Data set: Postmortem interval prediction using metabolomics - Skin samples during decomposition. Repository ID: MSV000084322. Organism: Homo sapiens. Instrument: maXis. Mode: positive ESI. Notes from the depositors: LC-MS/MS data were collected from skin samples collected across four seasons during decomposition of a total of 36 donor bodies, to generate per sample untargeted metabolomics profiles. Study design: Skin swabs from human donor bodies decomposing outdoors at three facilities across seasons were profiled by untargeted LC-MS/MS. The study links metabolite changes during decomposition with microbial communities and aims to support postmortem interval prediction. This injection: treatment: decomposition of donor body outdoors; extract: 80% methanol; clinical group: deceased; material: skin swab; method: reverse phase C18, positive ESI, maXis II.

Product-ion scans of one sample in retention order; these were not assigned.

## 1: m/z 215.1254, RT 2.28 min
[83.0214,9%]
[139.0467,11%]
[139.0727,3%]
[141.0950,7%]
[151.1105,10%]
[157.0898,27%]
[163.0719,8%]
[168.0717,11%]
[179.0956,10%]
[181.0735,2%]
[196.0542,12%]
[198.1146,12%]
[198.1472,4%]
[215.1238,100%]

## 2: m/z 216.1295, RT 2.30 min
[105.0288,73%]
[111.0506,37%]
[149.9336,50%]
[151.0727,47%]
[157.0831,29%]
[160.9917,61%]
[165.0959,63%]
[169.0830,30%]
[170.0885,48%]
[180.0832,42%]
[181.0885,100%]
[181.1180,71%]
[182.1143,59%]
[187.0777,40%]
[197.1517,43%]
[199.0448,54%]
[199.0939,34%]
[206.0667,74%]

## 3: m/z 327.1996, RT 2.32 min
[89.0593,17%]
[133.0800,11%]
[165.0928,10%]
[166.0661,10%]
[173.9921,12%]
[177.1139,11%]
[195.1132,26%]
[197.1098,13%]
[207.1567,17%]
[226.9902,11%]
[275.1208,10%]
[279.0215,11%]
[285.0658,11%]
[308.1812,10%]
[315.0450,10%]
[325.1324,18%]
[325.1633,17%]
[327.1974,100%]

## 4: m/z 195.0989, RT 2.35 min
[78.0981,10%]
[95.0427,15%]
[117.0363,10%]
[135.1252,9%]
[151.0418,13%]
[163.0321,8%]
[163.0596,19%]
[166.0461,4%]
[167.0336,12%]
[179.0962,12%]
[195.0968,100%]

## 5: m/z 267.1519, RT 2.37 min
[169.0495,24%]
[171.0683,25%]
[179.0616,19%]
[183.0860,27%]
[189.0956,26%]
[191.1037,22%]
[215.0337,30%]
[215.1822,23%]
[220.0100,23%]
[221.0807,17%]
[221.1195,22%]
[231.1390,43%]
[239.0273,30%]
[248.0895,19%]
[249.0991,100%]
[250.1121,19%]
[251.1373,38%]
[251.2263,15%]

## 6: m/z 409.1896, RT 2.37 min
[161.0621,31%]
[169.0456,28%]
[181.0556,25%]
[221.0912,20%]
[232.1236,30%]
[237.1125,27%]
[241.1361,27%]
[243.0544,36%]
[251.1213,34%]
[266.0847,27%]
[297.0760,21%]
[333.0656,24%]
[357.2519,23%]
[381.1694,29%]
[391.1786,40%]
[407.1404,20%]
[407.1953,23%]
[409.1905,100%]

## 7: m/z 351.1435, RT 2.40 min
[116.0742,13%]
[149.0667,14%]
[169.0490,16%]
[183.0973,16%]
[192.0760,13%]
[197.1129,12%]
[209.0613,24%]
[209.0830,25%]
[221.0816,12%]
[244.1176,13%]
[249.1141,13%]
[251.0907,17%]
[315.1257,13%]
[316.0826,12%]
[321.1125,14%]
[333.1181,12%]
[349.1889,100%]
[351.1424,28%]

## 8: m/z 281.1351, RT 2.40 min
[85.0611,10%]
[135.1168,12%]
[143.1073,6%]
[171.1359,13%]
[180.9955,8%]
[181.1462,6%]
[191.1590,11%]
[203.0499,8%]
[205.1194,6%]
[213.1818,9%]
[221.0829,8%]
[243.0728,7%]
[243.9969,7%]
[247.1376,7%]
[253.1252,13%]
[265.1366,17%]
[279.1092,8%]
[281.1378,100%]

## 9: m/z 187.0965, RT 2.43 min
[105.0736,8%]
[111.0778,19%]
[123.0689,33%]
[124.0829,17%]
[125.0924,24%]
[131.0872,13%]
[141.0800,14%]
[151.0756,27%]
[160.1354,15%]
[168.0974,14%]
[168.1189,21%]
[169.0493,16%]
[169.0893,15%]
[169.1178,13%]
[187.1001,100%]

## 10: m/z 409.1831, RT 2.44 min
[95.0833,6%]
[124.0301,6%]
[177.8811,5%]
[184.1335,5%]
[193.0565,5%]
[223.0921,6%]
[224.0840,5%]
[232.0568,5%]
[239.1151,6%]
[247.1009,5%]
[266.1277,6%]
[271.1158,5%]
[316.0676,4%]
[349.1785,5%]
[357.0312,4%]
[407.1575,12%]
[407.1944,28%]
[409.1776,100%]

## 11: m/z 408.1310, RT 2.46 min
[124.0399,46%]
[163.0670,28%]
[181.1101,30%]
[209.1070,34%]
[213.1550,31%]
[217.0740,35%]
[237.1123,31%]
[247.0815,33%]
[250.0529,32%]
[250.0718,39%]
[268.0690,30%]
[268.0924,41%]
[278.1642,40%]
[301.0500,30%]
[349.1836,100%]
[391.1664,33%]
[391.1903,34%]
[408.1256,47%]

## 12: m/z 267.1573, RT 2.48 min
[96.0465,5%]
[158.0687,7%]
[161.0350,6%]
[162.1051,6%]
[182.0776,8%]
[187.0586,7%]
[189.0965,7%]
[189.1209,9%]
[199.0512,5%]
[203.0664,8%]
[209.1227,7%]
[216.0767,5%]
[232.1345,6%]
[248.1191,8%]
[249.1061,50%]
[250.1181,7%]
[251.2038,8%]
[267.1558,100%]

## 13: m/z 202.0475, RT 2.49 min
[135.0004,34%]
[167.1085,42%]
[183.0729,42%]
[183.0960,100%]
[183.1337,47%]
[185.0457,9%]
[185.1184,50%]
[185.9263,18%]
[193.1400,47%]

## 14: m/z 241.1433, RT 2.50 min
[99.0462,56%]
[127.0747,16%]
[139.1076,12%]
[152.1116,23%]
[163.0786,13%]
[163.1125,33%]
[164.0842,14%]
[166.0598,12%]
[167.0342,16%]
[195.1324,27%]
[203.1145,16%]
[207.1318,43%]
[222.1452,17%]
[223.0352,14%]
[225.1120,22%]
[225.1483,24%]
[228.0410,12%]
[241.1468,100%]

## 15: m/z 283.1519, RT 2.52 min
[129.0950,6%]
[153.1150,3%]
[166.0220,4%]
[172.1426,4%]
[186.9711,4%]
[209.0545,4%]
[217.0260,3%]
[225.0194,4%]
[233.0590,4%]
[236.0940,4%]
[247.1192,3%]
[264.0885,3%]
[265.0961,9%]
[265.1394,22%]
[265.2419,9%]
[281.0891,3%]
[281.1343,9%]
[283.1504,100%]

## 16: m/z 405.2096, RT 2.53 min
[105.0361,18%]
[162.0651,31%]
[165.0120,14%]
[165.0840,15%]
[233.0354,20%]
[233.0790,15%]
[261.1069,41%]
[263.0663,16%]
[263.0873,20%]
[265.0850,22%]
[265.1486,16%]
[268.1059,15%]
[296.0953,15%]
[347.1715,100%]
[348.1719,24%]
[357.0860,20%]
[387.1230,15%]
[405.2080,55%]

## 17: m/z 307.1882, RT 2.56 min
[107.0866,16%]
[151.0321,15%]
[165.0154,13%]
[165.0865,100%]
[177.0950,19%]
[184.9335,20%]
[191.0520,15%]
[191.1111,23%]
[205.0594,15%]
[207.0560,16%]
[232.0722,21%]
[245.1809,19%]
[247.0701,16%]
[249.0724,22%]
[265.1117,14%]
[291.1438,20%]
[305.1565,16%]
[305.2900,14%]

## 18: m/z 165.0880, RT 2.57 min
[105.0378,8%]
[107.3702,4%]
[165.0901,100%]

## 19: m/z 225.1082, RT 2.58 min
[99.0478,5%]
[110.0525,8%]
[127.0765,7%]
[127.1123,6%]
[137.1026,12%]
[143.1065,5%]
[161.0868,5%]
[161.1356,6%]
[166.0923,6%]
[167.0136,7%]
[180.1427,6%]
[181.0525,6%]
[189.0840,6%]
[191.0599,6%]
[195.0921,5%]
[209.1222,5%]
[209.1685,6%]
[225.1068,100%]

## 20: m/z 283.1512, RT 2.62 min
[93.0729,7%]
[95.0898,7%]
[101.0553,8%]
[149.0609,9%]
[181.1596,7%]
[195.0601,7%]
[205.1231,6%]
[209.1876,8%]
[219.0894,7%]
[247.2316,9%]
[249.1851,8%]
[265.1144,17%]
[265.1487,17%]
[265.2522,7%]
[266.1287,8%]
[281.1399,15%]
[281.1756,7%]
[283.1501,100%]

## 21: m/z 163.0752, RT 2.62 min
[105.0357,45%]
[163.0745,100%]

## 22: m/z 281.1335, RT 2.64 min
[113.0771,11%]
[158.0089,7%]
[167.0392,10%]
[175.0465,7%]
[175.1255,7%]
[187.0776,8%]
[195.1021,10%]
[199.0680,8%]
[210.0823,10%]
[229.1200,8%]
[231.0574,9%]
[249.0062,7%]
[249.0688,8%]
[258.1025,7%]
[263.1176,14%]
[265.1352,12%]
[279.0864,9%]
[281.1359,100%]

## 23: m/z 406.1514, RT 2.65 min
[105.0320,21%]
[121.0496,24%]
[141.0515,27%]
[163.0791,32%]
[165.0867,21%]
[166.0520,22%]
[179.0658,29%]
[185.0611,22%]
[195.0998,24%]
[197.0844,28%]
[221.0784,24%]
[233.0873,100%]
[233.1170,97%]
[237.0614,35%]
[246.0825,22%]
[247.0417,38%]
[249.1156,22%]
[406.1494,66%]

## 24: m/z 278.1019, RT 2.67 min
[105.0229,33%]
[105.0396,31%]
[138.0989,47%]
[191.0828,48%]
[216.1606,47%]
[219.0461,45%]
[223.0235,100%]
[225.0476,51%]
[232.1230,39%]
[249.0719,38%]
[260.0582,27%]
[261.1291,51%]
[262.0486,31%]
[262.1168,36%]
[263.1172,45%]
[276.0875,50%]

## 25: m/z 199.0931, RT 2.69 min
[93.0657,20%]
[95.0424,22%]
[105.0160,21%]
[109.1042,22%]
[126.1082,26%]
[153.0930,22%]
[163.1453,20%]
[181.0795,20%]
[181.9835,16%]
[183.0993,22%]
[183.1316,22%]
[199.0929,100%]

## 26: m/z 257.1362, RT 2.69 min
[103.0783,23%]
[117.0848,28%]
[123.0746,23%]
[127.0610,26%]
[163.0658,26%]
[164.9899,24%]
[178.0847,23%]
[179.0261,18%]
[181.0483,19%]
[181.1124,29%]
[185.1059,21%]
[197.1027,33%]
[222.1247,23%]
[223.0895,31%]
[237.1558,24%]
[239.1335,45%]
[241.1481,26%]
[257.1327,100%]

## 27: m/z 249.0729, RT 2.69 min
[127.0755,38%]
[129.0441,51%]
[157.0700,35%]
[159.0719,51%]
[161.0578,30%]
[169.0418,37%]
[175.0152,37%]
[183.0690,39%]
[185.1248,48%]
[188.0827,41%]
[189.0445,41%]
[203.0622,100%]
[204.0870,32%]
[213.1395,46%]
[218.0824,55%]
[221.0959,42%]
[231.0992,33%]
[231.1267,46%]

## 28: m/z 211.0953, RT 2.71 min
[93.0683,12%]
[103.8787,5%]
[105.0323,29%]
[106.0385,20%]
[125.0852,13%]
[130.9660,13%]
[133.0883,14%]
[134.0757,10%]
[149.0594,100%]
[150.0600,44%]
[164.1459,10%]
[167.0626,15%]
[175.0999,18%]
[192.0719,10%]
[193.1204,17%]
[209.1277,11%]
[211.0938,58%]

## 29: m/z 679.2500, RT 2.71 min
[267.1218,4%]
[337.1029,45%]
[338.1050,14%]
[365.1346,100%]
[366.1389,20%]

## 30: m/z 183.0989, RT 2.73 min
[95.0455,7%]
[97.9742,7%]
[109.1030,9%]
[123.1159,9%]
[131.9798,6%]
[136.0675,8%]
[141.9550,7%]
[143.1437,16%]
[159.9728,14%]
[165.0270,11%]
[165.0962,9%]
[167.1033,10%]
[183.0977,100%]

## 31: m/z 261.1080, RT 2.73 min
[95.0846,9%]
[105.0365,12%]
[109.0709,8%]
[158.0073,6%]
[185.1032,12%]
[189.1098,9%]
[201.0729,6%]
[209.1559,7%]
[226.1461,9%]
[227.1693,7%]
[230.0878,5%]
[231.0850,3%]
[237.0912,6%]
[242.1933,5%]
[245.1357,5%]
[253.1024,4%]
[261.1052,100%]

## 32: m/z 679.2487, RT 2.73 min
[337.0460,4%]
[337.1036,57%]
[338.1026,11%]
[365.1339,100%]
[366.1354,24%]

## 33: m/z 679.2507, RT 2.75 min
[337.1028,47%]
[338.1080,10%]
[365.1337,100%]
[366.1307,19%]

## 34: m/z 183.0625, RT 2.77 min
[107.8644,3%]
[119.0845,6%]
[140.0466,11%]
[141.9619,8%]
[149.0503,8%]
[159.9471,11%]
[159.9762,5%]
[165.0828,10%]
[165.1016,10%]
[183.0607,100%]

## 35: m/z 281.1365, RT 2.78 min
[97.0643,5%]
[105.0668,4%]
[107.0921,4%]
[117.0921,5%]
[119.0737,5%]
[123.0419,8%]
[139.0301,4%]
[163.1134,5%]
[165.0676,4%]
[165.0919,6%]
[185.0417,5%]
[218.1457,5%]
[221.1146,4%]
[263.2131,4%]
[265.1343,11%]
[279.0543,4%]
[279.1476,4%]
[281.1351,100%]

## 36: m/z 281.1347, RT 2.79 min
[94.0586,6%]
[102.8539,5%]
[109.1079,5%]
[123.0411,13%]
[139.1152,5%]
[165.0921,16%]
[177.0354,7%]
[183.0913,7%]
[197.0959,5%]
[201.1308,6%]
[215.0075,5%]
[217.0793,4%]
[233.0713,12%]
[239.0830,6%]
[263.1744,6%]
[265.1438,8%]
[265.2578,5%]
[281.1387,100%]

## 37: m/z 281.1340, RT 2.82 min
[95.0443,19%]
[123.0444,45%]
[125.0629,21%]
[126.0979,17%]
[139.1119,21%]
[149.0329,24%]
[181.0829,20%]
[187.0524,17%]
[197.1138,20%]
[211.1808,17%]
[218.1088,19%]
[237.0899,20%]
[265.1352,42%]
[265.2553,18%]
[267.1213,27%]
[277.0587,17%]
[279.1420,25%]
[281.1365,100%]

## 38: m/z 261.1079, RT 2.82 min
[99.0838,69%]
[123.0708,66%]
[143.1081,47%]
[163.0678,58%]
[165.0906,49%]
[169.1284,54%]
[181.1197,51%]
[183.0690,43%]
[183.1047,86%]
[185.1069,79%]
[193.0501,52%]
[202.1196,49%]
[219.0629,46%]
[221.1178,45%]
[225.1436,51%]
[237.0118,64%]
[243.1215,49%]
[244.1093,100%]

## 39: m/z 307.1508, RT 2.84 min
[119.0822,7%]
[181.0572,8%]
[199.0281,10%]
[246.1308,19%]
[247.1381,11%]
[248.9976,10%]
[249.0824,8%]
[249.1099,8%]
[259.0515,11%]
[260.0650,10%]
[266.1212,8%]
[283.1044,11%]
[289.1486,21%]
[291.1536,8%]
[305.1019,14%]
[305.1434,15%]
[305.1732,14%]
[307.1491,100%]

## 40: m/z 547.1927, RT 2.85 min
[89.0624,9%]
[133.0888,14%]
[177.1157,12%]
[191.1005,5%]
[195.0023,4%]
[233.0747,7%]
[337.0616,18%]
[337.1039,100%]
[338.1055,21%]
[365.1166,5%]
[545.1428,8%]
[545.2011,22%]

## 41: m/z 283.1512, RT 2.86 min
[92.0582,8%]
[95.0513,7%]
[98.9762,7%]
[123.0391,15%]
[124.0323,7%]
[181.0456,27%]
[185.0032,8%]
[197.0118,7%]
[223.0887,10%]
[246.1517,9%]
[247.1014,8%]
[265.1347,11%]
[265.2527,7%]
[266.1505,13%]
[273.0090,7%]
[281.0947,15%]
[281.1733,9%]
[283.1500,100%]

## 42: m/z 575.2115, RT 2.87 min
[181.0468,9%]
[202.0865,9%]
[233.0804,18%]
[234.0728,9%]
[249.0950,10%]
[255.0765,11%]
[261.0846,21%]
[261.1146,31%]
[265.1461,14%]
[268.0629,10%]
[337.0929,69%]
[338.1148,16%]
[365.1337,100%]
[366.1417,18%]
[389.0922,9%]
[403.1717,10%]
[478.7499,11%]
[572.3183,24%]

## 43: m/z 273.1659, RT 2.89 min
[95.0511,4%]
[109.1009,4%]
[163.0597,2%]
[172.0544,3%]
[180.0712,3%]
[180.1128,4%]
[181.0577,3%]
[187.0596,3%]
[209.0279,4%]
[223.1519,3%]
[229.0140,4%]
[231.1298,4%]
[237.1810,3%]
[254.1478,3%]
[269.0697,4%]
[273.1660,100%]

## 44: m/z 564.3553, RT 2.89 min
[155.0751,20%]
[177.0973,20%]
[247.0961,22%]
[249.1118,100%]
[251.1157,56%]
[257.0656,19%]
[260.0894,18%]
[267.1225,37%]
[267.1596,40%]
[307.1589,21%]
[321.1305,26%]
[323.1368,28%]
[337.0689,18%]
[337.1060,81%]
[338.1098,23%]
[355.1855,24%]
[365.1310,43%]
[564.3493,66%]

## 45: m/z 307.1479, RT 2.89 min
[103.0405,65%]
[159.1026,51%]
[200.0063,67%]
[201.1229,63%]
[209.1183,49%]
[214.1208,51%]
[227.1557,67%]
[258.9980,61%]
[267.0930,62%]
[268.0488,80%]
[273.9820,68%]
[288.2059,100%]
[289.0885,76%]
[289.1237,70%]
[289.1554,72%]
[291.0946,92%]
[291.1425,61%]
[305.0437,92%]

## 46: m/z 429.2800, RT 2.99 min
[216.1104,9%]
[265.1416,9%]
[267.1535,100%]
[268.1614,21%]

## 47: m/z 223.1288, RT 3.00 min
[105.0330,2%]
[109.0636,3%]
[133.0167,4%]
[145.1035,3%]
[151.0920,3%]
[161.1147,4%]
[163.1181,3%]
[165.0941,2%]
[179.0358,2%]
[179.1423,5%]
[182.1311,3%]
[183.0386,2%]
[184.1131,3%]
[187.1062,3%]
[197.1372,3%]
[207.1260,3%]
[221.2153,2%]
[223.1295,100%]

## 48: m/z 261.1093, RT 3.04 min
[125.0981,5%]
[129.0807,5%]
[143.0009,6%]
[183.0945,5%]
[189.1150,6%]
[191.0731,4%]
[197.0226,5%]
[203.0632,5%]
[209.1213,10%]
[221.1476,7%]
[226.1513,7%]
[227.0995,5%]
[237.0985,7%]
[243.1620,9%]
[244.0784,5%]
[244.1533,5%]
[259.1678,5%]
[261.1075,100%]

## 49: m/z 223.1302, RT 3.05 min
[152.0765,32%]
[153.0938,50%]
[163.1124,100%]
[173.0045,23%]
[179.0692,10%]
[179.1083,24%]
[191.0275,30%]
[205.1108,61%]
[205.1635,20%]
[206.0867,22%]
[213.0211,9%]

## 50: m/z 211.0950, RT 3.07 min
[97.0224,13%]
[105.0330,53%]
[124.0869,14%]
[132.0468,13%]
[149.0232,13%]
[149.0568,100%]
[150.0583,25%]
[160.0446,15%]
[164.0220,11%]
[164.0423,23%]
[175.1044,13%]
[177.0509,14%]
[178.0605,22%]
[192.0569,16%]
[193.1205,17%]
[195.0311,21%]
[209.0822,11%]
[211.0916,93%]

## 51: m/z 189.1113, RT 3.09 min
[97.0806,1%]
[97.1027,7%]
[98.1126,2%]
[105.0215,1%]
[107.0679,2%]
[111.0757,2%]
[125.0626,1%]
[125.0940,16%]
[126.1033,3%]
[135.0751,1%]
[143.0750,2%]
[143.1065,2%]
[147.0919,1%]
[147.1044,1%]
[153.0869,2%]
[171.0665,1%]
[171.0990,25%]
[189.1092,100%]

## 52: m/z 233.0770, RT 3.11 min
[115.0467,1%]
[151.1200,2%]
[160.9432,3%]
[160.9886,2%]
[179.0984,2%]
[191.0786,2%]
[193.0820,2%]
[193.1092,1%]
[215.0779,2%]
[215.1649,2%]
[217.0922,2%]
[223.0751,3%]
[231.1356,1%]
[233.0766,100%]

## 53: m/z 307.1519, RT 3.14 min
[95.0786,65%]
[103.0416,67%]
[155.1077,56%]
[167.1048,74%]
[169.0533,64%]
[179.0520,54%]
[183.1019,72%]
[202.1107,54%]
[206.0832,75%]
[235.0376,51%]
[245.0439,49%]
[245.0936,91%]
[263.1512,70%]
[287.1171,50%]
[289.1307,100%]
[291.1593,74%]
[305.0764,75%]
[305.1298,79%]

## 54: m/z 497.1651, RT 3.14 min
[91.0560,11%]
[107.0495,16%]
[149.0560,19%]
[161.0922,20%]
[166.0566,12%]
[223.0560,13%]
[253.1369,11%]
[261.0828,14%]
[267.1561,12%]
[281.1507,40%]
[282.1681,12%]
[284.1606,12%]
[299.1629,12%]
[307.1568,18%]
[317.1743,25%]
[325.0946,18%]
[337.0934,100%]
[338.1082,23%]

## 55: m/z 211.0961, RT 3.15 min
[77.0309,10%]
[98.9846,71%]
[105.0339,35%]
[109.0634,6%]
[113.0491,7%]
[122.0612,7%]
[149.0599,100%]
[150.0124,8%]
[150.0693,16%]
[153.0988,10%]
[154.1001,6%]
[155.0332,5%]
[163.0778,15%]
[174.1231,10%]
[178.9979,5%]
[181.0874,9%]
[193.0783,9%]
[193.1094,7%]

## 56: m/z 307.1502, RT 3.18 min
[97.0673,4%]
[111.0462,4%]
[115.0765,5%]
[121.1017,4%]
[125.0617,4%]
[135.1084,4%]
[175.0597,5%]
[181.0454,5%]
[211.1513,4%]
[237.0768,4%]
[249.1485,4%]
[267.1207,4%]
[285.0378,4%]
[289.1398,5%]
[291.1036,4%]
[297.1009,4%]
[305.1453,6%]
[307.1507,100%]

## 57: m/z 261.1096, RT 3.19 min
[99.0848,18%]
[109.1017,14%]
[161.1332,14%]
[183.1374,100%]
[184.1386,13%]
[189.1038,17%]
[193.0757,16%]
[203.0176,19%]
[208.1220,15%]
[214.9938,22%]
[218.1175,12%]
[221.1466,15%]
[224.1019,15%]
[227.1630,26%]
[229.0032,23%]
[243.1641,44%]
[244.1483,17%]
[245.1321,21%]

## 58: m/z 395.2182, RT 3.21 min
[89.0513,58%]
[131.0135,46%]
[133.0797,53%]
[134.0921,94%]
[167.0306,49%]
[177.1073,100%]
[205.0497,74%]
[221.1092,87%]
[232.1328,53%]
[233.0539,92%]
[233.0807,99%]
[234.0775,53%]
[263.1294,62%]
[281.1400,68%]
[283.1792,55%]
[359.1959,54%]
[379.1483,51%]
[393.1708,50%]

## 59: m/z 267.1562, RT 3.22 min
[109.0951,4%]
[163.0911,4%]
[163.1192,4%]
[165.1357,3%]
[166.1255,3%]
[189.0938,6%]
[190.1208,3%]
[191.0976,4%]
[204.1071,4%]
[231.1315,4%]
[245.0714,4%]
[249.1313,14%]
[250.1474,7%]
[263.0593,3%]
[263.0851,4%]
[265.1443,4%]
[265.1800,4%]
[267.1539,100%]

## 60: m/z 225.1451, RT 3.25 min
[85.0603,9%]
[98.9849,12%]
[99.0398,16%]
[127.1098,11%]
[137.1254,9%]
[139.1184,5%]
[149.0661,15%]
[156.0970,9%]
[165.1300,8%]
[178.9659,6%]
[179.1257,8%]
[187.1067,10%]
[189.1080,9%]
[191.1448,6%]
[195.0333,11%]
[207.1351,9%]
[209.1564,5%]
[225.1477,100%]

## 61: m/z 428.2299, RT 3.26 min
[114.0866,45%]
[155.0450,42%]
[160.9924,54%]
[177.1066,46%]
[179.0540,66%]
[190.0343,55%]
[210.1134,52%]
[233.0708,100%]
[238.0997,70%]
[283.0231,44%]
[283.1688,52%]
[299.0963,55%]
[311.0788,45%]
[318.0951,47%]
[417.2382,45%]
[426.1672,44%]
[426.2054,78%]
[426.2321,48%]

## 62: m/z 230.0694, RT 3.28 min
[105.0340,100%]
[106.0380,29%]
[145.0138,11%]
[149.0624,11%]
[150.0593,46%]
[160.9938,46%]
[179.0006,17%]
[196.9782,10%]
[197.0069,21%]
[198.0091,10%]
[211.0997,10%]
[211.1348,10%]
[212.0986,61%]
[213.1053,13%]
[215.0212,32%]
[216.0253,10%]
[225.0570,11%]
[230.0667,46%]

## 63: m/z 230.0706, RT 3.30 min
[99.9454,8%]
[105.0030,11%]
[105.0344,100%]
[106.0232,11%]
[106.0771,7%]
[145.0160,11%]
[149.0587,12%]
[150.0597,44%]
[160.9888,21%]
[179.0007,22%]
[180.0024,7%]
[187.0454,8%]
[197.0150,19%]
[207.0525,18%]
[211.0846,7%]
[212.0923,25%]
[214.9872,8%]
[215.0210,50%]

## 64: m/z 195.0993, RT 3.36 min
[113.0537,97%]
[135.1171,100%]
[149.0828,82%]
[160.1209,81%]
[162.0479,60%]
[168.0823,78%]

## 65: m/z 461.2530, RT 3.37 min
[89.0607,7%]
[133.0896,14%]
[177.1090,6%]
[188.0983,6%]
[199.1095,4%]
[233.0797,48%]
[234.0901,8%]
[249.0882,4%]
[249.1410,7%]
[251.1629,100%]
[252.1533,11%]
[253.1432,6%]
[459.2383,5%]

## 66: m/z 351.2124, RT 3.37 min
[91.0508,5%]
[177.0550,4%]
[181.0501,5%]
[203.0555,3%]
[210.1060,4%]
[233.1160,3%]
[236.0568,4%]
[250.1321,4%]
[251.1372,3%]
[293.1479,4%]
[297.1020,4%]
[298.9896,5%]
[331.1732,3%]
[333.1588,6%]
[333.2164,11%]
[349.1565,18%]
[349.1901,7%]
[351.2109,100%]

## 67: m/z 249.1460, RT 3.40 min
[95.0364,2%]
[95.0663,2%]
[137.0139,2%]
[147.1033,2%]
[163.0832,1%]
[165.0482,2%]
[167.0914,2%]
[187.0990,2%]
[191.0960,1%]
[191.1301,1%]
[193.1119,2%]
[212.0091,2%]
[215.0220,2%]
[231.0610,1%]
[231.1026,1%]
[233.1547,2%]
[235.0688,1%]
[249.1438,100%]

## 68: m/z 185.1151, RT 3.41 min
[93.0580,7%]
[107.0852,7%]
[127.0692,5%]
[139.0997,8%]
[139.1150,13%]
[155.1011,10%]
[163.1175,5%]
[164.1199,7%]
[170.0612,6%]
[181.1333,8%]
[185.1150,100%]

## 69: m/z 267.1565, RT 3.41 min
[101.0612,8%]
[105.0384,6%]
[117.0953,8%]
[127.0776,6%]
[135.0613,6%]
[152.0765,6%]
[185.1292,7%]
[187.1114,8%]
[191.0931,6%]
[199.0637,6%]
[232.1492,6%]
[243.0574,7%]
[248.1615,10%]
[249.1168,11%]
[249.1499,11%]
[251.1657,6%]
[265.1419,10%]
[267.1555,100%]

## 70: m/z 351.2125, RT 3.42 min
[93.0707,16%]
[107.0438,9%]
[145.1048,8%]
[159.0608,10%]
[191.0375,9%]
[191.0548,20%]
[214.0692,9%]
[235.0943,100%]
[259.0402,9%]
[277.0987,15%]
[278.1078,17%]
[289.1197,9%]
[293.1323,14%]
[293.1596,18%]
[307.1445,16%]
[333.2070,21%]
[339.0380,11%]
[349.1611,38%]

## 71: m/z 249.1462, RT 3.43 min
[91.0532,5%]
[121.1057,5%]
[129.0490,7%]
[150.0424,3%]
[159.1088,4%]
[163.0734,6%]
[165.0884,6%]
[176.1012,3%]
[191.1073,4%]
[199.0443,4%]
[213.1486,4%]
[215.1047,3%]
[217.1713,4%]
[230.0515,4%]
[233.1015,5%]
[235.0595,4%]
[247.1355,7%]
[249.1452,100%]

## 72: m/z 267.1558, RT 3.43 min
[123.1118,6%]
[127.0757,5%]
[139.0794,6%]
[145.0162,5%]
[147.0819,6%]
[152.0856,6%]
[175.1491,7%]
[178.0960,5%]
[180.0733,5%]
[183.0594,6%]
[187.0740,5%]
[196.1157,6%]
[207.1417,5%]
[209.0495,5%]
[210.1166,6%]
[249.1076,5%]
[250.1473,5%]
[267.1551,100%]

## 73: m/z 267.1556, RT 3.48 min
[93.0639,5%]
[123.0713,5%]
[133.1061,8%]
[151.0781,4%]
[157.0591,5%]
[166.0955,6%]
[177.1299,5%]
[184.0965,7%]
[189.1050,6%]
[189.1234,5%]
[189.1557,5%]
[191.0939,7%]
[209.1217,7%]
[210.0335,8%]
[217.0761,5%]
[221.0804,7%]
[249.1561,9%]
[267.1527,100%]

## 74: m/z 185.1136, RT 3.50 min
[93.0689,9%]
[97.0677,13%]
[121.1002,16%]
[124.0899,8%]
[139.1121,16%]
[139.1496,11%]
[163.0788,9%]
[167.1118,8%]
[185.1139,100%]
